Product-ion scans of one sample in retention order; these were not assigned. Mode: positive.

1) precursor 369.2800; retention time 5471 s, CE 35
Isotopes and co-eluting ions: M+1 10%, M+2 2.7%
mz,intensity
351.412,100
323.337,21
322.317,4
285.205,3
281.968,4
264.308,23
263.278,10
246.219,20
245.280,8
105.974,8

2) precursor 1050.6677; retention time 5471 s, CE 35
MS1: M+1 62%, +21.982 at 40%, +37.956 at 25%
mz,intensity
1033.807,57
1033.106,22
1023.722,12
1015.798,7
938.626,24
936.639,11
920.549,20
919.782,7
902.581,6
901.573,5
892.654,6
891.969,6
888.737,8
824.403,5
823.437,6
820.509,6
807.338,13
805.849,8
710.510,6
709.452,10
695.536,7
693.374,5
691.503,6
686.490,81
685.429,100
668.491,21
667.325,5
613.191,4
611.302,9
610.227,9
592.745,8
573.084,4
572.463,5
497.225,7
441.449,4
396.290,8

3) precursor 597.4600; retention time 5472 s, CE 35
mz,intensity
579.156,14
561.338,4
440.340,17
426.241,100
412.253,26
398.377,9
337.365,23

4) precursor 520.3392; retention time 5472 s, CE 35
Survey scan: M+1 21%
mz,intensity
503.508,84
502.403,100
185.176,4
183.952,17

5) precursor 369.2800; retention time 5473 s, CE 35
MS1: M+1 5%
mz,intensity
351.399,100
350.403,17
323.139,26
264.242,27
246.256,16
106.982,3
106.008,7

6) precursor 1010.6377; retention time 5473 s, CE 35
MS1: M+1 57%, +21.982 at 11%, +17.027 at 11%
mz,intensity
993.635,100
992.583,20
974.700,5
965.619,4
880.651,8
879.775,5
878.835,3
785.555,4
683.297,4
674.346,19
673.362,10

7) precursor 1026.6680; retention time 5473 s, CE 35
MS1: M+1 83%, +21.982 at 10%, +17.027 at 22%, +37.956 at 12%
mz,intensity
1008.839,30
984.652,33
981.605,90
967.467,76
910.718,78
895.313,95
892.861,35
868.993,83
866.678,52
864.705,36
814.299,66
812.783,27
796.444,18
688.679,56
687.644,83
686.957,46
681.625,75
670.444,94
667.831,33
656.189,93
654.030,55
651.554,36
628.621,100
592.490,45
574.521,57
570.286,35
563.299,21
556.385,66
554.248,54
541.704,40
507.484,41
474.485,54
470.815,58
426.290,37
406.268,32
291.260,52

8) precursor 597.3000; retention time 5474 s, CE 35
mz,intensity
579.111,20
561.369,8
440.246,17
426.182,100
412.299,32
398.223,6
337.371,34

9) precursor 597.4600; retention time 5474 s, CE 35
mz,intensity
579.291,12
561.325,4
440.358,21
426.213,100
412.282,38
398.438,7
384.129,4
337.319,30

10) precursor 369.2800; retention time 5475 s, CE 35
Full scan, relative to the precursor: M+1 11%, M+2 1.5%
mz,intensity
352.412,4
351.317,100
350.274,52
323.397,22
322.297,18
285.277,5
282.003,3
264.295,29
263.164,21
246.238,22
245.296,18
106.003,11

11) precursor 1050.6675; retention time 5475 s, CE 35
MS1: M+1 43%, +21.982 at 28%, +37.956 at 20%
mz,intensity
1034.745,100
1033.906,41
1016.613,21
1006.751,6
973.302,10
935.452,3
922.092,4
921.474,20
903.249,12
893.449,6
858.983,6
826.762,6
820.946,4
807.934,11
780.834,13
765.827,11
711.491,8
699.524,11
693.056,16
687.654,21
686.550,31
685.454,47
675.477,6
664.355,7
623.348,5
610.678,16
593.949,22
576.453,6
575.266,7
555.230,4
522.456,9
516.415,8
480.692,7
443.266,8
440.952,7
339.273,8

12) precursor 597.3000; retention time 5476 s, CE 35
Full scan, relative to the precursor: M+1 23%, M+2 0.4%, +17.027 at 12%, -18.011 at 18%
mz,intensity
579.362,18
578.621,6
561.349,7
440.307,24
426.345,100
412.293,47
398.255,8
384.236,4
337.367,45
335.116,4

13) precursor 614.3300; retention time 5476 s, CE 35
mz,intensity
597.648,9
596.570,54
595.444,71
578.840,5
568.338,11
557.122,4
535.428,5
525.218,5
512.860,5
497.217,5
484.009,4
477.388,4
474.965,3
470.265,16
464.382,4
457.536,5
444.419,5
434.295,3
427.226,18
426.287,98
412.340,9
408.438,4
399.306,10
398.331,100
397.389,12
379.979,8
343.214,3
330.231,3
327.180,41
301.205,34
287.352,5
255.235,4
230.986,3
200.040,4

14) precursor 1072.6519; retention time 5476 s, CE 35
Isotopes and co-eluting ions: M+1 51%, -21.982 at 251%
mz,intensity
1054.808,13
1044.739,15
1000.752,17
974.833,6
973.529,4
959.585,33
941.696,4
846.615,7
828.564,100
756.665,24
730.611,5
721.555,3
707.533,48
685.650,7
594.409,8
481.419,3
463.285,17
391.298,6

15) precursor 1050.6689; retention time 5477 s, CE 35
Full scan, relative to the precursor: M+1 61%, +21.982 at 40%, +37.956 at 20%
mz,intensity
1034.744,100
1034.030,29
1024.559,4
1017.266,7
1016.544,13
953.715,5
939.390,13
938.007,5
921.391,39
920.067,8
903.551,8
824.633,12
822.936,5
808.423,14
806.692,4
790.356,6
762.177,5
724.561,4
711.382,9
710.364,4
699.138,8
693.428,4
691.423,5
687.622,31
686.577,33
685.490,93
675.461,5
667.465,20
611.350,12
594.131,12
554.240,6
517.431,4
442.351,7
441.250,13
368.090,4
354.261,4

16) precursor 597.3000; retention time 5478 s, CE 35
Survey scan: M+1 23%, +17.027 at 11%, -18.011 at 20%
mz,intensity
579.147,31
578.350,4
561.264,17
440.315,24
426.217,100
412.188,66
398.375,7
384.276,9
337.306,64
335.208,6
261.171,5

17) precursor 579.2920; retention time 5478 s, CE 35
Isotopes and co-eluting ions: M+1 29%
mz,intensity
561.221,100
341.082,3
337.296,37
335.216,8
317.177,11
245.262,4

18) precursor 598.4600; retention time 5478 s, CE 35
mz,intensity
580.131,34
567.473,3
562.264,3
463.173,4
441.314,13
440.271,23
427.264,54
426.286,100
413.360,37
412.217,68
398.228,5
385.347,8
384.292,12
338.369,29
262.028,3
243.981,3

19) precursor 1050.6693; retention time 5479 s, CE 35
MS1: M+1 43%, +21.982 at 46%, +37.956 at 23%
mz,intensity
1034.517,100
1016.553,14
939.479,34
921.585,18
920.711,9
916.951,5
903.239,6
893.690,4
892.694,8
840.660,7
839.684,6
824.626,6
823.512,14
808.477,10
807.232,8
727.806,6
709.902,5
693.427,12
687.573,22
686.530,53
685.379,74
683.258,4
669.481,7
667.760,6
612.328,6
611.285,6
610.261,6
594.576,13
593.726,5
576.154,17
562.318,4
527.980,10
506.473,7
441.294,22
409.233,4
378.777,4

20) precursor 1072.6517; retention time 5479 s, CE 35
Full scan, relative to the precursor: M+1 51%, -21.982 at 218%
mz,intensity
1054.756,15
1044.833,9
1000.681,18
959.728,27
929.908,4
846.627,7
828.636,100
756.623,10
740.788,4
707.553,41
685.526,4
632.624,3
594.529,12
481.205,5
463.381,10

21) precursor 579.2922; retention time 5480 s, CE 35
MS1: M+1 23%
mz,intensity
563.055,4
561.168,100
532.536,3
522.198,5
446.727,4
337.325,31
335.214,11
317.015,10

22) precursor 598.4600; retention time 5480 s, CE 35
mz,intensity
583.120,5
580.298,23
579.238,12
568.554,3
567.072,10
561.507,3
441.282,9
440.270,22
427.263,42
426.191,100
413.323,30
412.221,94
398.237,7
385.183,4
338.409,23
337.315,8
262.158,6

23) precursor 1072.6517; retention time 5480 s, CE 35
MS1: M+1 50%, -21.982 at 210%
mz,intensity
1054.858,16
1044.821,17
1000.827,19
974.759,6
973.562,5
959.638,40
941.639,3
929.635,3
846.584,7
828.582,100
756.565,17
707.573,56
685.451,4
594.401,14
481.397,4
463.374,12

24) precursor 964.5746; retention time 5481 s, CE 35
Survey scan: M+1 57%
mz,intensity
945.743,65
876.760,43
852.500,75
794.803,100
794.148,76
784.644,69
780.850,47
756.895,53
689.738,88

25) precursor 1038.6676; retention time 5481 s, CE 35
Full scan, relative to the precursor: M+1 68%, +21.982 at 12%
mz,intensity
1021.196,6
1020.507,100
1019.310,7
1002.663,7
952.707,5
932.214,13
907.479,24
889.128,9
879.575,5
878.691,8
850.318,5
811.568,6
794.357,9
739.834,13
701.372,30
697.499,5
695.641,8
687.377,24
686.553,22
685.474,41
683.521,28
679.389,12
674.214,5
663.524,7
580.258,21
572.828,13
568.557,5
536.154,6
504.113,6
489.057,5
449.206,5
439.353,6
394.801,8
354.424,8
351.952,11
342.057,12

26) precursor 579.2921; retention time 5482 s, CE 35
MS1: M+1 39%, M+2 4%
mz,intensity
569.993,5
561.331,100
337.371,25
335.228,9
317.095,12

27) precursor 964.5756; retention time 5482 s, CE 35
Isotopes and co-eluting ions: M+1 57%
mz,intensity
946.546,100
824.423,36
763.645,29
720.237,39
680.039,68
670.734,28
655.298,32
645.241,15
604.393,41
594.563,51

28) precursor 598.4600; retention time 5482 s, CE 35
mz,intensity
580.239,29
567.272,3
562.407,14
463.321,6
441.275,14
440.302,17
427.321,30
426.257,60
413.276,39
412.304,100
385.221,3
384.301,8
338.300,29
337.242,14
262.103,13

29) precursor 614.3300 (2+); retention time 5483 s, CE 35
mz,intensity
979.351,5
633.048,4
597.704,5
597.037,14
596.320,75
595.435,100
577.774,6
568.353,5
567.034,5
565.452,4
554.150,4
540.225,4
484.129,4
483.128,4
474.338,5
470.406,6
427.049,16
426.184,93
413.325,9
412.656,5
411.115,4
409.414,5
408.205,14
399.338,7
398.329,91
397.119,5
380.223,9
345.491,7
330.301,12
328.317,8
327.305,25
314.488,10
302.305,12
301.247,35
288.276,4
287.181,5

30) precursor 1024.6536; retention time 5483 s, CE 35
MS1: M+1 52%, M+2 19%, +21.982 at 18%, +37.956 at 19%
mz,intensity
1006.563,100
988.597,13
979.723,6
966.202,4
961.733,4
920.167,12
909.453,8
907.662,8
907.057,4
905.436,4
893.603,7
889.750,4
865.031,7
862.644,4
812.574,6
794.695,6
780.536,4
701.397,6
687.499,22
685.506,13
681.486,8
678.919,5
672.418,5
669.449,31
663.434,7
661.552,5
651.637,4
606.024,4
584.383,4
582.379,14
570.462,7
556.478,15
469.272,5
443.352,4
441.240,4
423.345,4

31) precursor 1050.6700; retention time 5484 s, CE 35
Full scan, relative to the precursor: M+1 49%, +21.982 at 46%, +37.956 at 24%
mz,intensity
1032.563,58
1022.579,5
937.481,17
919.570,13
891.400,9
873.055,3
824.441,4
822.467,8
806.427,4
805.624,7
709.442,8
691.443,8
685.527,100
667.537,12
610.457,17
592.151,6
570.473,3
554.427,5
536.621,4
515.223,4
497.268,9
478.790,5
455.107,6
441.086,5

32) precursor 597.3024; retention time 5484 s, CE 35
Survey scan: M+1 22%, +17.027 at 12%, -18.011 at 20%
mz,intensity
580.414,14
579.390,10
567.199,4
562.526,4
440.400,14
427.239,10
426.227,62
412.285,100
384.181,5
338.364,12
337.378,7
262.159,4

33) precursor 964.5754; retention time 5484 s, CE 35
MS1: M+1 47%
mz,intensity
953.652,19
946.235,100
928.610,11
927.564,17
919.855,31
910.561,33
908.337,14
906.542,8
902.695,15
867.585,9
858.231,6
851.244,60
832.842,17
784.445,26
781.010,42
754.351,27
752.602,14
738.633,5
720.012,13
708.293,7
651.281,13
634.768,31
602.734,35
594.496,40
520.482,7
503.908,13
481.244,10
463.439,11
420.874,5

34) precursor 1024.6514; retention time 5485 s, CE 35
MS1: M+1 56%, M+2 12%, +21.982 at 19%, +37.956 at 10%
mz,intensity
1007.701,31
1007.058,37
1006.424,100
1000.474,15
996.855,16
988.040,12
980.831,13
979.627,23
893.346,50
865.375,22
849.815,19
833.537,23
814.488,20
794.297,20
701.336,27
687.545,50
681.474,19
679.844,15
669.293,34
651.295,21
647.320,13
645.435,19
582.564,22
570.291,27
564.530,24
556.494,19
554.126,18
552.156,21
538.075,12
526.742,18
473.266,13
469.355,31
455.472,15
443.218,32
441.373,26
411.680,14

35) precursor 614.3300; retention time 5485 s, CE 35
mz,intensity
597.345,6
596.501,78
595.398,37
591.947,8
579.373,9
578.325,4
570.245,7
568.582,4
566.869,5
563.999,10
551.452,4
540.493,16
525.240,4
508.138,4
499.577,6
497.176,4
479.280,4
474.002,17
471.296,5
468.889,6
433.317,4
427.366,15
426.322,100
424.859,4
408.494,14
399.471,18
398.227,98
384.380,9
380.247,4
327.218,10
302.213,4
301.242,21
287.059,5
285.133,4
218.953,4
215.246,6

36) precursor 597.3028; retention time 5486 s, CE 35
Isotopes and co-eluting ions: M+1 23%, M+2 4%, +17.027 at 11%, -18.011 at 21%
mz,intensity
582.425,4
580.305,11
579.265,29
567.447,6
562.351,4
561.307,11
440.330,19
426.203,71
413.226,4
412.254,100
398.372,4
384.286,6
338.348,9
337.277,46
335.231,8
262.139,4

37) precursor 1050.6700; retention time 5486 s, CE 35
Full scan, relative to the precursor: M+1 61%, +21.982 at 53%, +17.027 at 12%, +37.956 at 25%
mz,intensity
1032.798,43
1032.127,11
1022.603,5
986.867,4
937.669,14
936.062,9
919.417,8
901.483,6
888.975,3
822.559,19
806.000,10
804.609,12
788.051,7
703.684,4
685.463,100
649.456,6
631.817,3
610.393,11
592.252,12
554.423,4
548.432,4
526.483,15
515.578,11
479.280,16
441.173,5
396.309,5

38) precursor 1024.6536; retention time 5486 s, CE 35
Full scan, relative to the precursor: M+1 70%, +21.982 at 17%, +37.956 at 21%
mz,intensity
1006.707,100
1006.018,19
996.748,7
988.637,3
975.343,10
970.716,4
909.456,5
893.558,18
861.789,6
709.862,5
687.573,22
685.506,10
681.586,6
679.558,7
671.543,5
669.450,15
658.551,4
651.295,8
605.787,4
582.234,4
564.318,5
469.413,3
459.088,5
453.177,5
452.356,3
409.034,4

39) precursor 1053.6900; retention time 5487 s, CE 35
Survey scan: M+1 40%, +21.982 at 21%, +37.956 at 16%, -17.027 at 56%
mz,intensity
1035.552,100
1009.421,14
940.548,12
938.190,8
936.741,5
922.621,8
921.745,8
919.522,5
904.385,13
903.544,6
825.750,4
824.441,6
823.355,10
807.682,9
791.385,4
727.492,5
708.543,10
699.443,3
694.568,4
692.347,4
685.745,42
666.548,5
595.147,10
554.345,4
530.071,3
423.339,6

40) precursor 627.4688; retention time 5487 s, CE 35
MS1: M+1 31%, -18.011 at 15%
mz,intensity
612.451,7
609.366,36
591.138,6
573.234,5
569.718,5
525.263,3
514.454,14
507.559,6
494.025,12
465.389,12
443.410,9
442.259,4
440.308,26
428.970,3
426.319,100
423.106,3
412.375,9
407.171,4
405.200,4
398.209,6
356.410,4
327.163,3
312.381,9

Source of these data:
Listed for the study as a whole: food metagenome, blank sample
Mass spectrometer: LTQ-FT (Thermo Fisher Scientific)
This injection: organism: food metagenome; food: Natto
Project: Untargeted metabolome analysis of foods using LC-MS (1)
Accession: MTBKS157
